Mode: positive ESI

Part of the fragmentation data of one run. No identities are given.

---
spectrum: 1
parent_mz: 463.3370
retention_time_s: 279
m_z: [91.0595,93.0741,95.0906,105.0751,107.0898,117.0745,119.0911,121.1036,129.0764,131.0900,133.1023,135.1177,143.0891,145.1047,155.0894,157.1059,169.1032,169.1129,171.1223,173.1453,183.1248,185.1410,189.1254,195.1232,196.1219,197.1417,209.1442,365.8285]
rel: [92,78,30,100,79,32,54,31,45,58,41,26,37,95,42,51,26,32,33,31,38,88,46,49,34,89,39,37]

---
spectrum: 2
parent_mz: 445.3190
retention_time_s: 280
m_z: [91.0589,93.0752,95.0914,105.0736,107.0886,117.0738,119.0913,129.0744,131.0883,133.1058,143.0912,145.1080,146.1106,147.1235,155.0895,157.1029,159.1239,167.0941,169.1066,181.1082,183.1259,185.1408,195.1255,207.1207,209.1396,211.1578,223.1537,237.1763]
rel: [50,94,44,100,45,35,89,51,53,27,47,49,28,41,27,33,34,33,46,50,27,42,44,29,32,37,24,21]

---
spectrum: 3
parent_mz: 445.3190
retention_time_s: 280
m_z: [79.0585,91.0562,93.0715,95.0887,105.0744,107.0906,117.0745,119.0895,121.1070,128.0661,131.0916,133.1049,134.1129,142.0779,143.0883,145.1050,155.0921,159.1207,169.1019,171.1216,182.1082,183.1212,195.1177,196.1273,197.1403,209.1366,223.1544,237.1696]
rel: [29,43,27,49,100,28,36,58,25,22,62,32,27,23,69,89,30,32,65,24,22,60,29,35,33,26,41,37]

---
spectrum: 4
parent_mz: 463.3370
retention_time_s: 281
m_z: [79.0596,91.0583,93.0742,95.0894,105.0743,107.0870,117.0755,119.0905,121.1052,129.0723,131.0908,133.1054,143.0904,145.1080,146.1089,155.0904,157.1066,158.1164,159.1234,169.1054,171.1268,183.1229,185.1361,195.1253,197.1394,199.1627,209.1403,345.8372]
rel: [31,68,41,48,100,40,25,51,29,40,61,52,75,79,26,29,57,24,42,37,28,42,61,26,25,23,47,25]

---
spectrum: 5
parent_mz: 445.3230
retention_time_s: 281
m_z: [91.0602,93.0754,95.0904,105.0746,107.0909,119.0899,129.0743,131.0912,133.1069,135.1207,141.0745,142.0812,143.0916,145.1076,155.0914,157.1062,159.1285,169.1041,171.1238,183.1254,185.1400,195.1233,197.1387,209.1408,211.1540,237.1661,277.2002,365.8391]
rel: [69,59,43,100,63,31,50,72,39,31,34,51,69,66,60,41,35,25,61,67,33,42,67,30,26,27,25,41]

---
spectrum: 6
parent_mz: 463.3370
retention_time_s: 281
m_z: [91.0572,93.0754,95.0887,105.0757,107.0921,113.0650,119.0910,128.0698,129.0729,131.0895,133.1043,142.0819,143.0903,145.1050,147.1235,156.0961,157.1093,159.1207,169.1067,170.1134,171.1222,173.1381,183.1244,185.1349,187.1570,197.1407,223.1555,347.8282]
rel: [57,54,50,92,27,27,70,25,38,75,46,25,38,100,51,26,38,39,61,24,36,38,33,52,34,43,32,24]

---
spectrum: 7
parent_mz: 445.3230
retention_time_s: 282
m_z: [79.0576,91.0588,93.0759,95.0909,105.0753,107.0882,119.0871,129.0732,131.0882,133.1065,141.0739,143.0879,143.0968,145.1084,155.0903,157.1047,159.1209,169.1118,171.1219,173.1324,181.1055,183.1240,195.1208,197.1373,209.1422,221.1403,263.1867,347.8225]
rel: [33,60,100,50,80,54,32,31,80,30,53,67,24,61,32,31,33,44,74,26,35,57,65,52,34,61,38,25]

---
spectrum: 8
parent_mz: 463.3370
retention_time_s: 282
m_z: [91.0573,93.0732,95.0899,105.0757,107.0886,119.0891,131.0895,133.1046,141.0738,143.0889,145.1069,155.0878,156.0991,157.1070,159.1217,167.0887,169.1085,171.1262,173.1390,181.1117,185.1399,195.1238,197.1404,207.1273,211.1592,222.1444,237.1743,347.8332]
rel: [55,85,49,73,49,34,53,46,47,68,100,38,33,43,54,28,27,76,47,25,62,28,42,33,40,28,25,28]

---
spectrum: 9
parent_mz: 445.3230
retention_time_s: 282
m_z: [79.0569,91.0575,93.0758,105.0729,107.0909,117.0732,119.0911,121.1045,129.0736,131.0905,133.1069,143.0907,145.1069,147.1220,157.1056,167.0916,169.1060,171.1262,183.1250,185.1390,194.1180,195.1234,197.1395,207.1207,211.1583,235.1512,249.1694,347.8231]
rel: [25,76,36,100,72,29,100,28,41,73,47,74,83,32,45,38,32,48,38,29,26,65,47,33,26,28,67,35]

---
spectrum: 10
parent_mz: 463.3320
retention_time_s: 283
m_z: [91.0591,93.0752,95.0884,105.0715,107.0894,109.1022,113.0657,117.0755,119.0919,129.0744,131.0895,133.1066,143.0912,145.1042,155.0939,156.0985,157.1022,159.1216,169.1080,171.1223,183.1230,185.1397,195.1226,197.1375,199.1520,223.1546,307.2601,347.8246]
rel: [76,88,51,96,46,29,25,47,63,61,73,31,100,47,41,29,37,45,51,48,42,52,43,32,29,39,40,30]

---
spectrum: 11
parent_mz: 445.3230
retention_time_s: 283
m_z: [79.0604,91.0587,93.0753,95.0925,105.0735,119.0893,129.0738,131.0898,133.1040,143.0913,145.1055,147.1238,155.0915,156.0966,157.1081,159.1207,169.1119,172.1341,179.0972,183.1241,187.1455,195.1239,196.1306,197.1325,205.1089,209.1403,211.1582,235.1584]
rel: [23,29,35,25,100,39,18,51,25,46,50,23,35,24,41,29,33,21,19,27,20,23,21,37,21,20,21,26]

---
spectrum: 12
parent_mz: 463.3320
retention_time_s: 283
m_z: [91.0576,93.0753,95.0914,105.0753,107.0901,117.0749,119.0902,121.1056,129.0760,131.0920,133.1070,135.0849,143.0904,145.1073,147.1229,155.0921,157.1063,159.1241,171.1233,181.1049,182.1157,183.1243,185.1410,195.1252,197.1322,198.1509,249.1823,347.8303]
rel: [44,48,28,100,43,37,40,32,34,30,24,20,66,62,27,31,36,23,42,26,35,54,43,22,37,24,20,28]

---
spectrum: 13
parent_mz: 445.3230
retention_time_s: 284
m_z: [81.0734,91.0586,93.0758,95.0892,105.0748,107.0894,117.0782,119.0904,128.0675,131.0904,133.1050,143.0904,145.1044,155.0893,157.1054,159.1163,169.1076,181.1115,183.1250,185.1352,195.1205,207.1294,209.1436,219.1198,235.1504,263.1898,279.2200,331.2535]
rel: [25,92,63,26,100,55,28,32,37,74,67,66,98,59,29,36,52,57,34,30,52,23,26,26,23,31,26,42]

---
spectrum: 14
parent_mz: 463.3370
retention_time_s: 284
m_z: [79.0599,91.0578,93.0740,95.0899,105.0740,107.0901,119.0923,129.0768,131.0923,143.0928,145.1081,147.1228,157.1069,159.1219,165.0842,169.1035,171.1230,181.1079,183.1207,185.1404,195.1234,197.1390,208.1324,209.1375,211.1562,224.1583,225.1698,347.8242]
rel: [33,52,69,50,96,36,53,31,44,31,100,43,39,24,27,34,67,40,31,39,35,34,24,23,38,34,26,35]

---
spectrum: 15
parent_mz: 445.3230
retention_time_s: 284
m_z: [91.0592,93.0745,95.0898,105.0756,107.0897,115.0592,117.0744,119.0894,131.0915,133.1007,135.1233,143.0926,145.1071,147.1262,155.0919,157.1075,167.0900,169.1100,183.1269,185.1399,187.1583,197.1366,199.1523,211.1593,223.1625,235.1551,251.1826,347.8426]
rel: [33,76,30,100,58,27,19,68,72,22,23,84,73,31,39,22,24,27,27,33,22,60,24,21,24,29,25,22]

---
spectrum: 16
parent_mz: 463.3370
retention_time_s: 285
m_z: [79.0576,91.0602,93.0743,95.0889,105.0760,107.0888,115.0621,119.0913,121.1079,128.0693,131.0919,133.1041,134.1128,143.0949,145.1051,147.1218,156.0945,157.1055,159.1225,161.1348,169.1063,170.1201,171.1229,181.1093,183.1228,185.1388,197.1401,221.1406]
rel: [25,99,64,24,97,41,36,58,27,31,88,34,29,58,100,31,26,39,23,24,29,26,37,32,50,54,97,31]

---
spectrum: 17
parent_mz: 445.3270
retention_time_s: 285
m_z: [79.0601,91.0587,93.0745,105.0753,107.0902,117.0761,119.0898,121.1069,128.0667,129.0711,131.0922,133.1051,143.0922,145.1088,147.1255,155.0928,157.1057,159.1234,169.1053,171.1231,181.1130,183.1249,195.1245,197.1391,209.1422,211.1571,223.1575,347.8256]
rel: [24,95,34,100,32,47,41,24,37,39,61,49,44,65,27,33,27,67,35,43,33,41,35,41,26,29,26,36]

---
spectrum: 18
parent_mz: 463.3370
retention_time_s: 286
m_z: [91.0566,93.0725,95.0903,105.0736,117.0742,119.0915,121.0717,128.0694,129.0759,131.0895,133.1067,143.0921,145.1097,155.0920,157.1106,169.1052,171.1244,183.1226,185.1373,195.1273,197.1374,199.1570,207.1250,209.1389,213.1774,221.1405,225.1671,237.1721]
rel: [56,45,31,91,36,95,33,32,34,41,44,54,100,35,53,31,84,67,47,45,34,36,32,53,29,29,40,33]

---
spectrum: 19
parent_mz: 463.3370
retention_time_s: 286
m_z: [79.0577,81.0736,91.0597,93.0756,95.0906,105.0731,107.0903,109.1050,119.0871,131.0902,133.1045,142.0826,143.0910,145.1077,155.0898,156.1013,157.1065,159.1218,171.1232,180.1015,181.1080,182.1170,183.1236,185.1385,195.1272,197.1452,199.1534,210.1523]
rel: [29,40,65,30,52,96,86,39,63,100,50,30,86,73,68,34,57,60,60,40,43,39,98,29,47,79,47,32]

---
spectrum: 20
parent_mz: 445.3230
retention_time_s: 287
m_z: [77.0411,79.0627,91.0586,93.0737,105.0752,109.1052,119.0931,121.1078,131.0934,133.1090,141.0728,142.0833,143.0916,145.1065,155.0905,157.1073,159.1201,169.1057,181.1082,183.1235,185.1347,193.1056,195.1243,197.1415,209.1410,237.1730,249.1799,347.8260]
rel: [41,25,56,64,100,24,67,38,56,25,31,25,72,78,46,24,45,29,44,47,26,37,34,44,41,41,29,27]

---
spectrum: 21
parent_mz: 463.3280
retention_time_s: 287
m_z: [79.0586,91.0582,93.0758,95.0890,103.0590,105.0752,119.0899,121.1052,129.0750,131.0933,133.1070,143.0914,145.1075,146.1080,155.0914,157.1071,159.1238,169.1089,171.1241,181.1069,183.1207,185.1407,195.1240,197.1396,209.1410,212.1624,223.1548,251.1917]
rel: [17,38,30,52,27,100,25,27,17,21,41,30,58,21,28,37,29,18,31,30,33,45,41,30,24,23,19,17]

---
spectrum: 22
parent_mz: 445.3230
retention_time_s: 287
m_z: [77.0425,91.0583,93.0753,95.0903,105.0749,117.0660,117.0735,119.0934,121.1005,131.0899,135.1194,141.0771,142.0873,143.0889,145.1070,157.1069,159.1239,167.0907,169.1022,171.1215,181.1080,185.1385,197.1386,209.1370,211.1532,233.1384,319.2586,347.8292]
rel: [25,51,67,38,100,22,28,59,21,69,21,29,23,58,53,57,38,25,22,28,31,32,51,21,35,21,21,26]

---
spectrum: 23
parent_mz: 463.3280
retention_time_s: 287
m_z: [91.0586,93.0743,95.0877,105.0735,106.0788,107.0911,117.0761,119.0915,121.1079,129.0759,131.0897,133.1034,143.0866,145.1084,155.0908,157.1070,159.1197,161.1362,169.1068,171.1243,183.1248,185.1392,195.1219,199.1489,209.1357,211.1553,225.1688,347.8199]
rel: [90,100,40,52,32,41,46,63,60,53,70,60,44,87,35,54,29,30,33,39,40,59,29,44,30,39,48,28]

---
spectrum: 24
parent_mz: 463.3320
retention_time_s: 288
m_z: [77.0405,91.0590,93.0742,95.0891,105.0736,107.0911,117.0747,119.0896,121.1072,128.0648,131.0899,133.1053,142.0830,143.0914,145.1066,147.1207,155.0909,157.1051,169.1080,170.1155,171.1234,181.1059,183.1243,195.1236,211.1569,223.1541,225.1686,279.1619]
rel: [40,88,77,64,77,59,44,62,29,42,99,56,29,98,66,60,45,100,68,30,85,45,75,39,36,39,30,30]

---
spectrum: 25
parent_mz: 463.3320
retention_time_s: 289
m_z: [79.0589,81.0724,91.0586,93.0768,95.0908,105.0763,107.0896,119.0902,121.1069,129.0744,131.0896,133.1093,143.0891,145.1083,147.1211,154.0791,155.0889,157.1070,159.1206,169.1080,171.1218,183.1240,185.1402,195.1234,197.1374,209.1394,227.1657,347.8331]
rel: [22,20,86,39,39,70,47,62,20,26,41,23,58,49,38,22,52,34,26,26,76,100,41,28,34,21,21,24]

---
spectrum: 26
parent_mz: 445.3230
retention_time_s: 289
m_z: [91.0600,93.0739,95.0910,105.0741,107.0909,117.0739,119.0900,129.0742,131.0905,133.1067,143.0925,145.1070,155.0891,157.1057,181.1065,183.1243,185.1364,185.1492,187.1528,193.1116,195.1232,196.1282,197.1402,208.1286,209.1360,221.1415,237.1705,347.8327]
rel: [66,35,36,100,28,47,49,23,50,37,53,98,26,70,52,43,29,25,34,24,31,24,38,34,45,25,31,25]

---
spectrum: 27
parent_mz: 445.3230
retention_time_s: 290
m_z: [77.0422,91.0581,93.0739,95.0874,105.0753,106.0800,117.0735,119.0905,121.1082,128.0674,131.0917,133.1063,143.0946,145.1082,147.1263,153.0756,155.0913,157.1084,159.1241,169.1049,171.1224,172.1254,183.1224,197.1378,219.1271,223.1537,237.1771,279.2179]
rel: [21,42,42,24,100,20,27,32,21,19,47,39,20,47,23,19,21,28,34,28,33,20,31,34,23,19,17,18]

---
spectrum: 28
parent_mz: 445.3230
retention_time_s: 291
m_z: [91.0600,93.0736,95.0933,105.0760,107.0918,117.0737,119.0909,121.1032,129.0770,131.0887,135.0793,143.0900,145.1053,155.0910,157.1058,159.1203,169.1098,180.1019,181.1087,183.1211,185.1374,187.1490,193.1096,195.1241,221.1435,225.1664,233.1346,247.1593]
rel: [41,60,25,100,38,34,56,23,40,50,18,46,68,23,17,37,19,17,18,43,48,17,35,33,34,19,18,21]

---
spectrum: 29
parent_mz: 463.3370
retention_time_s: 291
m_z: [81.0742,91.0588,93.0721,95.0890,105.0748,107.0893,117.0759,119.0902,121.1062,129.0731,131.0920,141.0754,142.0841,143.0884,145.1080,147.1211,155.0812,157.1067,169.1072,171.1224,183.1247,185.1402,189.1669,195.1254,197.1400,199.1539,209.1409,347.8310]
rel: [28,56,58,25,100,32,30,59,27,40,52,43,28,74,76,25,29,33,48,64,41,41,25,26,40,29,28,27]

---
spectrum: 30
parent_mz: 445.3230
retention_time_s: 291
m_z: [91.0589,93.0742,95.0901,105.0764,107.0908,119.0894,128.0673,129.0737,131.0918,133.1050,141.0755,143.0915,144.0888,145.1055,147.1231,155.0907,157.1054,159.1134,159.1243,171.1248,181.1083,183.1243,185.1364,197.1390,209.1381,226.1231,235.1576,347.8307]
rel: [78,89,52,94,41,59,28,56,27,52,28,87,26,100,40,39,23,24,63,50,25,61,28,24,43,31,24,28]

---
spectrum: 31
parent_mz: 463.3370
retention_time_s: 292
m_z: [79.0597,91.0579,93.0739,95.0900,105.0746,107.0905,119.0903,129.0721,131.0913,133.1055,145.1059,147.1228,155.0935,157.1099,159.1218,169.1035,171.1248,183.1243,185.1403,195.1246,197.1384,204.1007,208.1281,211.1526,221.1366,223.1583,225.1715,347.8280]
rel: [32,66,39,39,96,79,45,34,46,48,100,32,76,40,75,36,66,71,53,40,53,29,29,36,36,35,33,43]

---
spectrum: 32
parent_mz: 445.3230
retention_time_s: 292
m_z: [79.0592,81.0720,91.0586,93.0739,105.0754,107.0890,119.0916,131.0899,133.1065,141.0762,143.0907,145.1075,157.1057,159.1240,171.1224,173.1342,179.0932,181.1060,182.1142,183.1284,185.1380,197.1505,199.1497,207.1228,209.1390,220.1296,261.1752,365.8387]
rel: [32,71,31,100,99,65,56,65,71,32,79,92,38,28,58,38,30,33,27,34,39,57,34,52,36,28,38,33]

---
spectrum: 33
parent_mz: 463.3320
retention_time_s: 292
m_z: [91.0589,93.0750,95.0887,105.0738,107.0916,113.0656,117.0716,119.0903,129.0745,131.0905,133.1012,141.0757,142.0829,143.0916,145.1049,147.0867,155.0902,157.1063,159.1242,169.1080,171.1202,173.1433,183.1232,195.1194,197.1402,209.1383,211.1557,347.8304]
rel: [57,53,47,61,60,51,25,88,45,68,40,33,34,82,100,28,50,83,41,28,49,31,53,46,50,53,29,27]

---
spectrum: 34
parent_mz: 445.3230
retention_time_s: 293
m_z: [91.0580,93.0755,105.0739,106.0770,107.0904,117.0716,119.0904,129.0725,131.0915,133.1058,141.0761,143.0886,145.1061,147.1200,155.0915,157.1086,159.1230,169.1077,171.1239,179.0895,181.1090,183.1212,185.1393,193.1077,195.1208,197.1459,211.1584,237.1736]
rel: [50,50,100,27,61,25,40,32,79,44,39,45,47,24,48,66,27,41,38,25,30,37,53,34,27,50,37,40]

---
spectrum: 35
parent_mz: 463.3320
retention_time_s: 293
m_z: [79.0592,81.0728,91.0597,93.0735,95.0886,105.0753,107.0903,109.1060,119.0914,121.0695,129.0736,131.0919,133.1074,143.0905,145.1058,147.1190,155.0915,157.1093,159.1228,169.1078,171.1210,183.1202,185.1392,195.1319,197.1397,211.1585,267.2246,347.8261]
rel: [41,47,58,35,36,96,40,31,100,29,47,27,34,46,63,35,35,45,41,32,43,96,47,35,28,29,30,47]

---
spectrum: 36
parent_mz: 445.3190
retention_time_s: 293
m_z: [79.0588,91.0596,93.0735,95.0913,105.0744,107.0886,119.0890,129.0752,131.0914,133.1069,143.0912,145.1078,155.0915,157.1076,167.0916,169.1041,171.1224,181.1042,183.1228,185.1401,195.1266,209.1432,221.1329,223.1560,235.1580,237.1662,249.1715,386.2946]
rel: [24,86,61,22,100,38,72,45,61,41,56,53,26,52,23,41,28,37,43,40,29,33,38,31,29,37,23,23]

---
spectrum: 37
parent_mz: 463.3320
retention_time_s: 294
m_z: [81.0744,91.0601,93.0760,95.0887,105.0736,107.0896,109.1019,119.0898,121.1062,129.0728,131.0913,133.1119,141.0758,143.0904,145.1051,155.0927,157.1079,159.1197,169.1071,171.1219,183.1231,185.1367,195.1207,197.1372,199.1552,211.1566,212.1553,225.1721]
rel: [17,33,38,44,51,53,16,21,24,26,25,23,21,22,100,43,16,19,25,18,40,39,26,28,18,26,23,20]

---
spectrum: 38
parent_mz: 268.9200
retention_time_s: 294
m_z: [77.0434,79.0496,81.0704,105.0742,127.0586,131.0655,148.9183,153.0796,156.0902,156.9681,157.0990,163.1476,163.1626,165.0748,167.0875,172.1129,172.1246,184.1199,198.9394,267.1607]
rel: [18,19,18,22,18,19,18,25,100,19,42,24,21,19,20,20,33,41,22,56]

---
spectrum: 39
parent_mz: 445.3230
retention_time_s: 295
m_z: [79.0610,81.0686,91.0592,93.0746,95.0888,105.0747,117.0726,119.0909,131.0919,133.1043,143.0914,145.1051,155.0931,157.1077,159.1252,167.0944,169.1070,171.1240,181.1056,183.1228,187.1548,193.1090,195.1223,209.1353,213.1745,221.1385,249.1725,347.8286]
rel: [29,23,47,36,38,100,40,55,65,46,56,62,46,48,39,40,31,27,39,41,30,32,51,27,24,44,31,38]

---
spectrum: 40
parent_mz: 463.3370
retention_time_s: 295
m_z: [91.0600,93.0736,95.0877,105.0755,107.0903,113.0646,117.0737,119.0903,121.1046,131.0921,133.1057,135.0824,135.1245,142.0831,143.0927,145.1077,155.0893,157.1079,159.1263,169.1063,171.1232,173.1418,183.1232,185.1407,197.1366,211.1600,223.1550,347.8337]
rel: [58,53,34,68,44,30,46,34,31,40,61,26,42,27,69,100,53,37,31,54,46,37,99,41,82,32,28,39]

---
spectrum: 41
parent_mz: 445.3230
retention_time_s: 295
m_z: [77.0425,91.0578,93.0745,95.0887,105.0726,107.0890,117.0760,119.0906,131.0911,133.1061,143.0911,145.1071,155.0905,156.1028,157.1078,159.1227,169.1078,171.1247,182.1182,183.1238,185.1386,195.1301,197.1403,199.1519,207.1243,209.1416,221.1393,347.8357]
rel: [23,100,64,28,83,30,24,44,77,49,97,66,27,27,45,41,30,41,24,75,37,51,33,31,68,31,32,35]

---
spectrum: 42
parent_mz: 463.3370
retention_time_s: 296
m_z: [77.0439,91.0589,93.0734,95.0921,105.0755,117.0761,119.0884,128.0677,129.0744,131.0924,133.1047,142.0848,143.0911,145.1072,147.1227,155.0938,157.1055,159.1224,169.1049,171.1208,181.1069,183.1229,185.1380,197.1398,213.0957,225.1678,253.2086,347.8271]
rel: [34,86,83,48,100,35,46,31,64,73,62,32,82,89,38,29,60,67,59,72,50,94,55,69,30,51,37,66]

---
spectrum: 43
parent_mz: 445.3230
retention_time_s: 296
m_z: [91.0579,93.0730,105.0759,107.0905,109.1066,117.0742,119.0898,129.0766,131.0907,133.1066,143.0905,145.1060,155.0908,157.1074,159.1261,169.1060,171.1230,173.1396,181.1059,183.1211,195.1266,197.1429,199.1547,207.1255,209.1407,223.1554,275.1915,445.3241]
rel: [46,61,45,22,20,22,55,47,52,40,33,100,56,42,29,47,21,25,30,45,37,34,22,25,25,47,19,37]

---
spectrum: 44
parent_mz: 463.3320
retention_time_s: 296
m_z: [91.0577,93.0741,95.0896,105.0763,107.0879,119.0921,121.0685,123.0782,129.0736,131.0927,133.1046,142.0808,143.0889,145.1050,155.0920,157.1053,159.1211,169.1070,171.1244,181.1067,183.1243,185.1399,195.1242,197.1394,209.1381,235.1567,307.2503,347.8286]
rel: [48,83,56,88,38,100,25,25,47,75,40,42,66,65,42,80,69,55,70,26,71,50,34,41,31,25,29,40]

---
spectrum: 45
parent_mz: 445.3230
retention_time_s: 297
m_z: [79.0590,81.0756,91.0584,93.0732,95.0908,105.0712,107.0916,117.0746,119.0899,121.1069,129.0735,131.0905,133.1071,143.0923,145.1062,155.0910,157.1074,159.1221,167.0916,169.1076,171.1266,181.1135,183.1251,185.1398,197.1435,207.1240,209.1390,261.1591]
rel: [30,29,50,67,32,100,41,30,31,32,46,42,48,60,92,31,49,42,34,26,34,39,53,39,38,42,34,32]

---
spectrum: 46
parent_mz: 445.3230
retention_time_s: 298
m_z: [77.0412,93.0736,105.0734,107.0873,109.1062,115.0595,117.0735,119.0904,129.0695,131.0930,133.1070,143.0909,145.1087,147.1226,155.0924,156.0867,157.1093,169.1086,171.1227,183.1236,185.1416,195.1248,197.1403,199.1548,209.1358,221.1369,249.1737,251.1885]
rel: [57,100,99,51,32,30,31,55,35,50,46,82,91,33,37,42,58,81,67,64,37,46,33,62,39,44,37,40]

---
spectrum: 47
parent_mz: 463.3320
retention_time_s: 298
m_z: [77.0423,81.0743,91.0596,93.0755,95.0904,105.0741,107.0890,117.0750,119.0888,121.1063,131.0909,133.1065,142.0804,143.0935,145.1080,157.1063,159.1231,169.1073,171.1232,173.1383,181.1105,183.1225,185.1373,195.1249,197.1413,223.1552,225.1690,306.1873]
rel: [63,50,57,50,94,75,55,60,70,65,72,63,66,81,100,54,85,75,67,51,67,47,69,48,62,59,49,66]

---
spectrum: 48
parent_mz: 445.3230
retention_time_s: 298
m_z: [77.0362,91.0573,93.0742,95.0912,105.0742,107.0892,117.0715,119.0911,129.0718,131.0916,133.1041,141.0739,143.0897,145.1082,147.1204,157.1105,159.1200,169.1066,171.1227,181.1037,183.1262,191.1034,195.1269,197.1394,199.1585,207.1217,221.1408,347.8270]
rel: [51,92,52,74,89,53,93,60,46,65,37,56,100,88,55,41,68,56,58,42,55,49,55,50,30,42,64,40]

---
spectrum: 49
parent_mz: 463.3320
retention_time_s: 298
m_z: [82.0761,91.0583,92.0610,93.0751,95.0903,105.0741,107.0915,117.0752,119.0901,129.0755,131.0937,141.0741,143.0895,145.1043,147.1209,155.0918,157.1080,159.1241,165.0748,169.1046,181.1077,182.1140,183.1240,185.1381,195.1214,197.1391,251.1847,347.8344]
rel: [26,37,37,73,67,81,37,29,58,27,58,26,47,84,36,49,68,37,25,45,42,32,100,42,46,37,26,30]

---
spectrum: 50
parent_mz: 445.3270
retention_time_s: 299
m_z: [77.0430,79.0575,91.0579,93.0744,95.0910,105.0751,107.0902,117.0742,119.0900,121.1028,129.0744,130.0833,131.0911,133.1067,143.0876,145.1082,147.1194,155.0894,157.1059,159.1214,167.0936,169.1082,180.0973,183.1236,195.1220,197.1407,209.1390,235.1515]
rel: [42,37,58,58,40,100,53,34,68,28,31,28,72,38,55,97,29,36,39,35,36,49,29,59,80,44,30,35]

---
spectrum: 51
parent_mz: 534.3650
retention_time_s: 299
m_z: [86.1070,130.0569,137.0744,138.0782,152.0374,155.1281,171.0903,187.1487,194.0532,209.1224,248.1080,249.0986,270.1969,274.1287,290.1245,308.1300,393.2856,415.2827,420.2858,437.7925,456.8008,457.8026,474.8114,476.8279,478.7943,498.3526,525.1185,534.3706]
rel: [3,2,40,2,3,3,2,4,2,3,5,3,5,2,13,11,3,2,5,3,7,2,5,2,5,2,2,100]
